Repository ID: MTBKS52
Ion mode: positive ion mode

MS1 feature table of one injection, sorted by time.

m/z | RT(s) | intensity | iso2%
243.888 | 805 | 4.1e1 | -
182.969 | 806 | 3.6e1 | -
113.961 | 806 | 2.0e1 | -
424.374 | 806 | 1.0e1 | -
182.962 | 807 | 2.6e1 | -
184.990 | 808 | 5.5e1 | -
243.886 | 808 | 3.7e1 | -
112.520 | 808 | 3.3e1 | -
158.964 | 808 | 2.4e1 | -
241.887 | 808 | 2.4e1 | -
141.982 | 809 | 3.8e1 | -
110.018 | 809 | 2.8e1 | -
101.510 | 809 | 1.4e1 | -
144.981 | 809 | 1.2e1 | -
526.429 | 809 | 9.3e0 | -
509.275 | 809 | 8.1e0 | -
100.010 | 810 | 1.4e1 | -
102.134 | 810 | 8.1e0 | -
138.974 | 810 | 1.5e1 | -
101.505 | 810 | 9.3e0 | -
186.980 | 811 | 3.1e1 | -
117.961 | 811 | 1.6e1 | -
509.286 | 812 | 1.6e1 | -
114.019 | 812 | 1.1e1 | -
466.428 | 812 | 1.0e1 | -
163.986 | 812 | 7.1e0 | -
492.282 | 813 | 8.1e0 | -
443.332 | 814 | 1.9e1 | -
542.168 | 814 | 1.1e1 | -
245.879 | 815 | 1.6e1 | -
117.958 | 815 | 1.5e1 | -
541.188 | 816 | 4.1e1 | -
521.233 | 816 | 8.1e0 | -
302.980 | 816 | 4.8e1 | -
537.189 | 816 | 2.3e1 | -
304.972 | 816 | 2.0e1 | -
101.068 | 816 | 1.4e1 | -
291.110 | 816 | 1.2e1 | -
271.094 | 817 | 1.7e1 | -
540.191 | 817 | 2.7e1 | -
114.012 | 817 | 9.8e0 | -
302.975 | 818 | 4.9e1 | -
290.610 | 818 | 3.5e1 | -
536.183 | 818 | 2.3e1 | -
578.194 | 818 | 1.7e1 | -
101.072 | 818 | 1.7e1 | -
491.272 | 818 | 1.6e1 | -
685.115 | 818 | 1.3e1 | -
138.971 | 818 | 1.1e1 | -
101.005 | 818 | 7.9e0 | -
143.961 | 819 | 4.8e1 | -
540.203 | 819 | 2.3e1 | -
641.111 | 819 | 1.7e1 | -
300.981 | 819 | 1.0e1 | -
528.332 | 819 | 8.1e0 | -
100.011 | 819 | 1.9e1 | -
639.115 | 820 | 1.3e1 | -
145.953 | 820 | 2.4e1 | -
141.959 | 820 | 2.1e1 | -
578.184 | 821 | 1.1e1 | -
256.920 | 821 | 1.1e1 | -
142.992 | 821 | 1.4e1 | -
304.980 | 821 | 1.3e1 | -
143.963 | 822 | 4.8e1 | -
158.965 | 822 | 2.1e1 | -
271.095 | 822 | 1.5e1 | -
140.996 | 823 | 3.5e1 | -
101.010 | 823 | 1.2e1 | -
165.988 | 823 | 2.1e1 | -
113.964 | 823 | 1.4e1 | -
156.989 | 823 | 1.1e1 | -
100.960 | 823 | 1.0e1 | -
142.987 | 824 | 2.0e1 | -
100.012 | 824 | 1.5e1 | -
144.981 | 824 | 1.4e1 | -
125.971 | 824 | 1.1e1 | -
145.956 | 825 | 2.5e1 | -
284.909 | 825 | 1.5e1 | -
377.329 | 825 | 1.2e1 | -
158.961 | 825 | 2.1e1 | -
834.608 | 825 | 1.4e1 | -
241.885 | 826 | 2.4e1 | -
113.016 | 827 | 3.4e1 | -
223.994 | 827 | 2.2e1 | -
399.302 | 828 | 1.3e1 | -
101.512 | 828 | 8.1e0 | -
182.966 | 828 | 3.5e1 | -
839.579 | 828 | 1.5e1 | -
337.268 | 828 | 1.5e1 | -
422.380 | 828 | 1.1e1 | -
117.959 | 829 | 1.7e1 | -
113.965 | 829 | 2.0e1 | -
417.239 | 829 | 1.3e1 | -
138.977 | 829 | 1.2e1 | -
790.570 | 830 | 1.7e1 | -
760.539 | 830 | 7.1e0 | -
524.376 | 830 | 3.9e1 | -
102.127 | 830 | 8.1e0 | -
746.538 | 831 | 1.3e1 | -
114.012 | 831 | 1.2e1 | -
473.345 | 831 | 1.1e1 | -
158.001 | 831 | 8.1e0 | -
188.985 | 831 | 7.1e0 | -
424.370 | 831 | 1.1e1 | -
111.977 | 831 | 8.6e0 | -
186.979 | 832 | 2.6e1 | -
165.991 | 832 | 1.3e1 | -
100.956 | 832 | 9.1e0 | -
401.282 | 833 | 1.1e1 | -
751.519 | 833 | 8.6e0 | -
143.964 | 833 | 4.8e1 | -
337.275 | 833 | 1.3e1 | -
101.007 | 833 | 1.2e1 | -
407.327 | 834 | 7.1e0 | -
145.956 | 834 | 2.7e1 | -
408.372 | 834 | 1.3e1 | -
364.353 | 834 | 1.2e1 | -
140.995 | 835 | 5.0e1 | -
422.386 | 835 | 1.5e1 | -
182.963 | 836 | 3.1e1 | -
241.885 | 836 | 2.5e1 | -
245.881 | 836 | 2.0e1 | -
443.338 | 836 | 1.2e1 | -
101.013 | 836 | 8.9e0 | -
137.967 | 836 | 1.0e1 | -
702.522 | 837 | 1.5e1 | -
142.990 | 838 | 2.4e1 | -
178.989 | 838 | 1.0e1 | -
165.986 | 838 | 1.8e1 | -
394.348 | 838 | 8.1e0 | -
112.517 | 839 | 3.4e1 | -
140.998 | 839 | 4.1e1 | -
243.883 | 840 | 4.3e1 | -
156.992 | 840 | 1.4e1 | -
244.874 | 840 | 7.1e0 | -
141.978 | 840 | 4.4e1 | -
702.518 | 840 | 1.3e1 | -
141.957 | 841 | 2.5e1 | -
100.012 | 841 | 2.2e1 | -
158.965 | 841 | 2.2e1 | -
599.395 | 842 | 1.6e1 | -
178.996 | 842 | 9.1e0 | -
141.985 | 842 | 3.8e1 | -
110.016 | 842 | 2.3e1 | -
101.508 | 842 | 1.7e1 | -
223.992 | 843 | 2.9e1 | -
100.960 | 843 | 1.2e1 | -
101.007 | 844 | 1.2e1 | -
795.536 | 844 | 1.2e1 | -
140.998 | 844 | 4.0e1 | -
526.435 | 844 | 2.3e1 | -
110.020 | 844 | 1.9e1 | -
186.981 | 845 | 3.8e1 | -
115.966 | 845 | 3.1e1 | -
223.989 | 845 | 2.1e1 | -
760.557 | 845 | 1.0e1 | -
466.431 | 846 | 1.3e1 | -
113.966 | 847 | 1.5e1 | -
117.958 | 847 | 1.1e1 | -
146.957 | 847 | 7.1e0 | -
100.968 | 848 | 9.1e0 | -
634.612 | 848 | 8.1e0 | -
101.071 | 848 | 1.9e1 | -
482.410 | 848 | 1.4e1 | -
648.646 | 848 | 9.1e0 | -
165.988 | 849 | 2.6e1 | -
746.567 | 849 | 1.7e1 | -
113.014 | 849 | 2.8e1 | -
636.646 | 849 | 9.1e0 | -
182.966 | 850 | 3.6e1 | -
140.997 | 850 | 4.2e1 | -
117.963 | 850 | 1.8e1 | -
110.016 | 850 | 1.8e1 | -
137.963 | 850 | 1.3e1 | -
620.604 | 850 | 1.0e1 | -
492.462 | 850 | 7.4e0 | -
335.157 | 851 | 2.8e1 | -
399.319 | 852 | 1.3e1 | -
280.239 | 852 | 1.0e1 | -
241.890 | 853 | 1.7e1 | -
101.074 | 853 | 1.6e1 | -
101.510 | 853 | 9.1e0 | -
128.951 | 853 | 8.1e0 | -
535.488 | 853 | 8.1e0 | -
550.412 | 854 | 3.3e1 | -
112.083 | 854 | 1.1e1 | -
618.598 | 854 | 1.1e1 | -
693.445 | 854 | 2.1e1 | -
223.990 | 854 | 1.9e1 | -
497.306 | 855 | 5.5e1 | -
384.690 | 855 | 2.8e1 | -
478.457 | 855 | 7.1e0 | -
584.464 | 855 | 7.1e0 | -
145.956 | 855 | 3.4e1 | -
757.507 | 855 | 9.1e0 | -
335.249 | 856 | 2.0e1 | -
694.468 | 856 | 1.1e1 | -
141.984 | 856 | 5.2e1 | -
728.490 | 856 | 3.9e1 | -
100.009 | 856 | 1.7e1 | -
385.196 | 857 | 3.1e1 | -
158.970 | 857 | 1.8e1 | -
313.899 | 857 | 9.1e0 | -
575.419 | 857 | 8.4e0 | -
100.958 | 857 | 1.1e1 | -
734.461 | 858 | 2.9e1 | -
110.017 | 858 | 1.8e1 | -
113.967 | 858 | 1.2e1 | -
814.384 | 858 | 1.0e1 | -
385.298 | 858 | 8.8e0 | -
271.192 | 858 | 2.6e1 | -
452.417 | 858 | 1.3e1 | -
538.528 | 858 | 8.1e0 | -
140.998 | 859 | 5.0e1 | -
142.991 | 859 | 2.2e1 | -
729.508 | 859 | 1.9e1 | -
504.458 | 859 | 8.1e0 | -
317.207 | 859 | 1.7e1 | -
614.464 | 859 | 9.5e0 | -
573.392 | 860 | 3.4e1 | -
286.911 | 860 | 1.5e1 | -
564.539 | 860 | 1.0e1 | -
658.510 | 860 | 9.1e0 | -
101.965 | 860 | 9.1e0 | -
573.405 | 861 | 2.3e1 | -
457.351 | 861 | 1.3e1 | -
125.975 | 861 | 8.1e0 | -
520.475 | 862 | 1.2e1 | -
795.542 | 862 | 7.1e0 | -
592.573 | 862 | 1.1e1 | -
101.006 | 862 | 1.1e1 | -
606.593 | 863 | 1.2e1 | -
504.444 | 863 | 7.1e0 | -
526.409 | 864 | 8.3e0 | -
243.885 | 864 | 5.4e1 | -
241.883 | 864 | 2.1e1 | -
241.886 | 865 | 2.1e1 | -
138.976 | 865 | 1.2e1 | -
111.978 | 865 | 9.1e0 | -
128.955 | 865 | 8.2e0 | -
454.422 | 865 | 7.1e0 | -
101.070 | 865 | 2.1e1 | -
646.610 | 866 | 8.1e0 | -
377.319 | 866 | 7.6e0 | -
223.989 | 866 | 2.9e1 | -
578.561 | 867 | 1.7e1 | -
378.357 | 867 | 1.2e1 | -
186.978 | 868 | 3.7e1 | -
110.017 | 868 | 2.0e1 | -
594.587 | 868 | 1.6e1 | -
505.243 | 868 | 3.2e1 | -
142.993 | 868 | 2.0e1 | -
498.507 | 868 | 8.1e0 | -
102.130 | 868 | 8.1e0 | -
284.919 | 869 | 2.4e1 | -
165.991 | 869 | 1.6e1 | -
606.587 | 869 | 1.1e1 | -
256.916 | 869 | 1.3e1 | -
442.438 | 869 | 1.2e1 | -
483.267 | 869 | 1.1e1 | -
715.185 | 869 | 1.0e1 | -
619.597 | 869 | 7.1e0 | -
182.968 | 870 | 3.6e1 | -
508.481 | 870 | 1.2e1 | -
101.507 | 871 | 1.3e1 | -
540.535 | 871 | 1.0e1 | -
656.591 | 871 | 8.7e0 | -
101.075 | 871 | 2.5e1 | -
466.415 | 871 | 1.9e1 | -
156.990 | 871 | 1.2e1 | -
436.372 | 871 | 7.1e0 | -
965.524 | 872 | 8.5e0 | -
146.988 | 872 | 7.2e0 | -
137.966 | 873 | 1.1e1 | -
578.569 | 873 | 1.4e1 | -
646.624 | 873 | 1.2e1 | -
114.014 | 873 | 1.2e1 | -
100.011 | 874 | 2.2e1 | -
165.987 | 874 | 1.8e1 | -
367.190 | 874 | 1.7e1 | -
480.443 | 874 | 1.6e1 | -
574.520 | 874 | 9.1e0 | -
506.463 | 874 | 1.5e1 | -
549.513 | 874 | 8.1e0 | -
142.990 | 875 | 2.4e1 | -
522.474 | 875 | 1.2e1 | -
271.097 | 875 | 3.0e1 | -
284.915 | 875 | 2.2e1 | -
542.188 | 875 | 1.7e1 | -
286.909 | 875 | 1.4e1 | -
290.612 | 876 | 2.0e1 | -
338.339 | 876 | 1.5e1 | -
580.592 | 876 | 1.3e1 | -
540.547 | 876 | 1.2e1 | -
492.444 | 877 | 1.2e1 | -
101.009 | 877 | 1.1e1 | -
101.070 | 877 | 2.2e1 | -
686.127 | 877 | 9.1e0 | -
145.956 | 878 | 2.3e1 | -
604.571 | 878 | 1.6e1 | -
478.444 | 878 | 1.3e1 | -
271.594 | 878 | 1.1e1 | -
269.095 | 878 | 1.1e1 | -
125.970 | 878 | 9.1e0 | -
101.073 | 878 | 2.4e1 | -
113.963 | 878 | 1.1e1 | -
541.186 | 879 | 4.9e1 | -
580.576 | 879 | 1.8e1 | -
286.918 | 879 | 1.5e1 | -
582.590 | 879 | 1.5e1 | -
483.272 | 879 | 3.3e1 | -
542.198 | 879 | 2.0e1 | -
100.962 | 879 | 1.2e1 | -
101.507 | 879 | 1.0e1 | -
270.598 | 880 | 2.7e1 | -
592.575 | 880 | 2.0e1 | -
291.604 | 880 | 1.3e1 | -
182.187 | 880 | 1.1e1 | -
643.104 | 880 | 8.1e0 | -
290.606 | 880 | 2.4e1 | -
506.455 | 881 | 1.7e1 | -
467.266 | 881 | 2.2e1 | -
616.580 | 881 | 1.7e1 | -
380.337 | 882 | 1.3e1 | -
966.520 | 882 | 1.1e1 | -
271.099 | 882 | 3.7e1 | -
422.386 | 882 | 1.7e1 | -
574.538 | 882 | 1.4e1 | -
401.286 | 882 | 1.0e1 | -
549.498 | 882 | 9.1e0 | -
540.186 | 883 | 2.6e1 | -
144.980 | 883 | 2.3e1 | -
654.347 | 883 | 1.7e1 | -
520.493 | 883 | 1.3e1 | -
538.539 | 883 | 1.3e1 | -
182.961 | 883 | 3.6e1 | -
290.610 | 883 | 2.3e1 | -
622.606 | 883 | 2.2e1 | -
137.963 | 883 | 1.3e1 | -
508.482 | 884 | 1.5e1 | -
494.467 | 884 | 1.5e1 | -
286.905 | 884 | 1.4e1 | -
579.550 | 884 | 1.2e1 | -
594.598 | 885 | 2.0e1 | -
546.504 | 885 | 1.2e1 | -
149.020 | 885 | 1.2e1 | -
271.591 | 885 | 1.0e1 | -
637.310 | 885 | 2.1e1 | -
560.498 | 885 | 1.7e1 | -
291.608 | 885 | 1.5e1 | -
484.486 | 885 | 1.2e1 | -
141.982 | 886 | 4.9e1 | -
145.961 | 886 | 3.3e1 | -
101.069 | 886 | 2.0e1 | -
965.541 | 886 | 1.5e1 | -
364.339 | 886 | 8.1e0 | -
115.965 | 886 | 2.6e1 | -
580.564 | 886 | 1.8e1 | -
582.594 | 886 | 1.6e1 | -
927.212 | 886 | 1.1e1 | -
506.462 | 887 | 1.5e1 | -
604.579 | 887 | 1.5e1 | -
114.016 | 887 | 1.1e1 | -
622.619 | 887 | 2.1e1 | -
620.602 | 887 | 1.7e1 | -
520.476 | 887 | 1.7e1 | -
244.890 | 887 | 1.5e1 | -
592.576 | 887 | 1.3e1 | -
558.486 | 887 | 1.0e1 | -
302.989 | 888 | 2.1e1 | -
492.459 | 888 | 1.6e1 | -
602.556 | 888 | 1.5e1 | -
610.632 | 888 | 1.5e1 | -
584.600 | 888 | 1.2e1 | -
542.190 | 888 | 1.6e1 | -
562.524 | 888 | 1.3e1 | -
664.653 | 888 | 1.3e1 | -
138.981 | 889 | 1.4e1 | -
567.568 | 889 | 1.3e1 | -
256.917 | 889 | 1.2e1 | -
642.583 | 889 | 9.1e0 | -
480.455 | 889 | 2.1e1 | -
606.597 | 889 | 2.1e1 | -
520.492 | 889 | 1.6e1 | -
521.485 | 889 | 1.0e1 | -
608.604 | 890 | 2.1e1 | -
103.963 | 890 | 7.1e0 | -
508.481 | 890 | 2.0e1 | -
506.469 | 890 | 1.9e1 | -
182.197 | 890 | 1.5e1 | -
620.613 | 890 | 1.5e1 | -
644.595 | 890 | 1.3e1 | -
338.341 | 890 | 1.2e1 | -
498.512 | 890 | 1.2e1 | -
536.178 | 890 | 9.1e0 | -
138.976 | 891 | 1.3e1 | -
156.992 | 891 | 1.1e1 | -
648.628 | 891 | 1.4e1 | -
624.634 | 891 | 1.3e1 | -
144.979 | 892 | 2.6e1 | -
